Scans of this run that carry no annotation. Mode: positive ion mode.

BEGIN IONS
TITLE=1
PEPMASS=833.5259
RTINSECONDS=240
181.1138 2
311.0621 2
392.2776 5
424.2804 2
428.2530 100
429.2543 24
430.2499 37
431.2494 4
432.2577 5
485.2755 4
759.7265 3
767.3877 2
786.2037 2
820.3697 2
END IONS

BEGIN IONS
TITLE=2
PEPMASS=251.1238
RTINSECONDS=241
130.9983 15
134.0289 5
147.0307 25
149.0093 8
153.1261 6
156.0351 21
158.0390 6
165.1303 6
165.8882 7
234.9406 8
237.0258 6
242.1118 5
249.1530 7
251.1204 100
END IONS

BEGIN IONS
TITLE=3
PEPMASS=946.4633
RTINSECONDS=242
411.2828 17
435.1247 14
485.2728 100
486.2757 33
487.2845 16
548.1614 17
829.3718 15
830.3771 15
835.3822 14
942.5052 11
943.6221 12
943.9799 22
944.4692 38
946.4553 21
END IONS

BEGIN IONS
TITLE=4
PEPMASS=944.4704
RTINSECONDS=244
258.0411 5
419.2897 5
485.2708 100
486.2729 24
504.3389 4
675.2748 5
676.2794 5
678.3722 4
790.3403 5
830.3724 5
940.4941 6
941.4943 7
942.5031 4
944.4632 23
END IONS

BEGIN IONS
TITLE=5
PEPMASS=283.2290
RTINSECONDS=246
127.0146 11
135.1126 13
139.1086 12
156.0312 10
191.1788 12
194.0493 9
207.0977 26
208.0976 10
209.1905 11
214.9247 9
251.1202 9
252.9141 11
281.1683 17
283.2265 100
END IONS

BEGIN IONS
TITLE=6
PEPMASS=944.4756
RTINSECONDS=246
270.2148 4
419.2772 4
482.2795 6
485.2720 100
486.2746 42
486.3296 5
487.2758 5
504.3405 6
549.1625 5
675.2653 5
940.4999 4
941.5084 6
942.4917 4
944.4637 13
END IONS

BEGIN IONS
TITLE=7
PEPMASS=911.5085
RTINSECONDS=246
243.1738 55
252.1044 59
453.1778 47
485.2763 93
486.2683 57
526.1915 70
611.9863 50
640.2728 51
731.4254 47
790.4788 53
846.4948 90
847.4908 78
907.4863 100
911.5032 64
END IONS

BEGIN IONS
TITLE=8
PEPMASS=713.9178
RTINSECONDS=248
191.1290 7
251.0575 36
301.1618 10
332.0732 9
401.1418 11
426.1339 7
426.8037 7
428.1420 24
453.0389 7
482.1389 100
483.1461 13
484.5757 7
485.1527 9
488.9839 7
END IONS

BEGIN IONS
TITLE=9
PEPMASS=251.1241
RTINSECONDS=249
110.9976 17
130.9344 54
136.9875 30
146.9531 56
148.9330 18
152.9080 23
155.9550 100
156.9546 31
172.9225 19
194.9233 34
221.1576 18
242.0036 19
242.0779 17
249.0161 24
END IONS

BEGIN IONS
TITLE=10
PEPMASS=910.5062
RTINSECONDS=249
452.9608 11
453.9297 16
485.0243 31
506.9736 10
544.0388 10
731.0585 24
732.0673 10
777.0768 10
790.1926 10
846.0616 100
847.0607 61
848.0767 32
906.0161 13
908.0231 16
END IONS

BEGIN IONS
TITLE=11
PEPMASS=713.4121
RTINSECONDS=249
250.9935 18
251.9919 4
301.0820 9
325.0066 5
401.0346 8
428.0361 4
429.0354 4
430.0332 5
482.0165 100
482.5179 44
483.0192 16
483.5132 5
484.5102 5
485.0161 5
END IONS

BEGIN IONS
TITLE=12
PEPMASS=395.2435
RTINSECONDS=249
98.9220 77
130.9325 80
194.9158 75
202.9184 100
214.9112 73
227.0855 84
265.0146 69
281.0314 80
288.1049 86
319.0502 67
322.9396 98
329.0038 66
356.8967 69
372.0224 73
END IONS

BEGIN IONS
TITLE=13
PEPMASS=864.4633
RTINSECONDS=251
136.0527 26
194.0165 24
310.0751 43
451.0738 25
452.9367 75
453.9395 39
485.0232 24
486.0235 50
621.9523 25
676.9908 38
709.9519 37
758.4390 28
792.0475 32
862.0511 100
END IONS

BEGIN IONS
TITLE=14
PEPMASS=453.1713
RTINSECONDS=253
101.0630 59
243.0384 45
270.0656 44
301.0822 100
301.1070 65
354.9781 57
372.0029 54
377.9019 47
404.9113 45
413.0195 61
413.9582 77
416.1144 45
443.2056 52
450.9808 45
END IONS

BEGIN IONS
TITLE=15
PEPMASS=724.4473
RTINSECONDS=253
144.9458 5
179.9572 7
182.0292 6
249.9612 6
275.1711 7
284.0145 5
357.7728 6
371.9569 7
436.9699 100
437.9720 25
438.9732 17
445.0465 5
485.9984 6
573.9996 6
END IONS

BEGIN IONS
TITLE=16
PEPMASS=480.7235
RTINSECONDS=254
116.0111 11
117.0311 10
137.0598 21
191.0826 11
209.0838 9
283.0748 10
301.0823 29
302.0858 11
328.0047 9
403.4429 100
403.9420 26
404.4444 10
406.4585 9
406.8658 8
END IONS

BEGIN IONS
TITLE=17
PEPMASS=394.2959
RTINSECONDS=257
109.0460 71
135.0496 100
218.9467 69
230.9700 65
251.0068 86
253.9219 55
260.8362 53
298.9027 59
329.7403 58
331.7632 63
352.9454 58
380.4282 71
391.0540 55
392.1618 58
END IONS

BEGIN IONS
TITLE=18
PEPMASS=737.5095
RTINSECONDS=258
302.0795 75
319.9819 70
365.0243 79
387.4031 100
397.9902 71
483.9434 80
485.0064 68
522.4162 80
646.8400 93
651.5855 71
671.8958 87
696.2775 82
699.3472 71
733.0908 79
END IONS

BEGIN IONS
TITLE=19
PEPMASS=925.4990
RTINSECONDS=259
116.0109 13
243.0448 13
270.0656 33
271.0698 13
397.1014 57
398.1031 23
399.1045 16
412.9260 24
525.9160 65
526.9199 15
652.9478 13
921.5349 61
922.0121 100
923.0151 51
END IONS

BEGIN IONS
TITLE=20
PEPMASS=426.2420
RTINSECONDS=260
194.9851 62
201.0893 55
243.9824 76
288.7732 59
289.8015 58
299.0609 71
340.7135 56
344.9760 58
356.9378 65
361.2136 54
386.9098 69
390.0588 100
407.0764 56
423.0397 69
END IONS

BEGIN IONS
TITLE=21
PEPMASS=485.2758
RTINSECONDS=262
175.0607 25
235.0246 28
261.0257 30
348.9120 25
350.7132 27
362.9593 27
404.4421 28
408.6917 26
419.9728 32
461.3631 27
467.9814 26
470.0240 30
475.9570 27
483.4742 100
END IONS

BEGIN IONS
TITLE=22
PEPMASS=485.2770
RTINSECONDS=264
116.0098 48
128.0438 46
244.0445 48
254.9374 55
257.9026 46
282.7717 65
311.7491 46
411.4205 53
419.9675 48
433.8469 45
441.9790 49
464.9860 46
481.9731 74
483.4797 100
END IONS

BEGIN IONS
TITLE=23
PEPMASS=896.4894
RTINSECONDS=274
210.0680 11
365.1541 11
423.2195 12
452.2525 10
518.1115 12
777.1282 11
808.7083 11
822.4570 19
832.4808 20
833.4835 20
834.4802 11
836.4789 11
894.4639 38
896.4800 100
END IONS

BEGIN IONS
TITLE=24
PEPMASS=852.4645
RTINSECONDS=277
428.1585 3
460.1922 3
482.1788 4
506.2568 7
554.2218 4
595.3074 5
596.3130 3
609.2783 6
611.2610 3
623.3035 4
749.4455 27
750.4506 14
850.4443 9
852.4544 100
END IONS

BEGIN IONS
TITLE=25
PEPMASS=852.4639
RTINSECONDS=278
506.2610 4
587.2847 4
595.3101 8
596.3160 4
609.2710 10
747.4338 4
749.4443 22
750.4556 8
751.4823 4
780.4570 4
804.5034 4
808.4768 4
850.4611 9
852.4576 100
END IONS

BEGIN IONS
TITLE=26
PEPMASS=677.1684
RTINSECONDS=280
143.0591 14
178.1026 19
180.0485 15
182.0216 15
198.0562 41
199.0555 15
211.0529 23
215.0841 21
216.0880 22
593.6285 16
630.2809 15
641.1942 22
675.3434 16
677.1595 100
END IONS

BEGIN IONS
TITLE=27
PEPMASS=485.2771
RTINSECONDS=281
107.0906 8
128.1050 8
350.6509 7
350.8852 12
367.8521 8
395.0668 10
396.1951 9
399.6970 7
420.4115 7
422.0251 8
437.1476 9
464.2077 8
483.7178 7
485.2701 100
END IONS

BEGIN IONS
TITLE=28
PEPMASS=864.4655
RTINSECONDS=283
208.1312 5
589.7695 5
595.2549 6
710.3227 5
713.2484 5
761.4500 10
764.4801 5
778.6163 5
792.4530 21
793.4506 8
820.5701 5
860.4749 5
862.4872 15
864.4567 100
END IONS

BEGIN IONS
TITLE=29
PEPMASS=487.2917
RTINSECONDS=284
121.1028 3
185.0540 3
202.1705 3
329.1471 3
355.7043 3
370.1002 3
392.9138 3
403.2224 3
456.2531 3
478.2296 3
478.6949 3
484.7611 3
485.2717 16
487.2876 100
END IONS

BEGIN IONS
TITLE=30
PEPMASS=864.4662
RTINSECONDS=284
285.1307 9
416.1618 9
710.3157 15
726.6584 10
749.4341 9
761.4536 16
764.4474 13
766.4628 11
792.4401 20
793.4503 13
816.4914 9
817.4832 10
862.4850 13
864.4600 100
END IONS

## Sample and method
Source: Cyanobacteria
Mass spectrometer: maXis
Preparation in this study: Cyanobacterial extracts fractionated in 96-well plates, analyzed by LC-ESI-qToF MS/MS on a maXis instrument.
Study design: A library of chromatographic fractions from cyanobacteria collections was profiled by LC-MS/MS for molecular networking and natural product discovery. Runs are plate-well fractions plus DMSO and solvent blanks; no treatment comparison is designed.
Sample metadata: method: LC-ESI-qToF MS/MS, maXis
Data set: Cyanobacteria
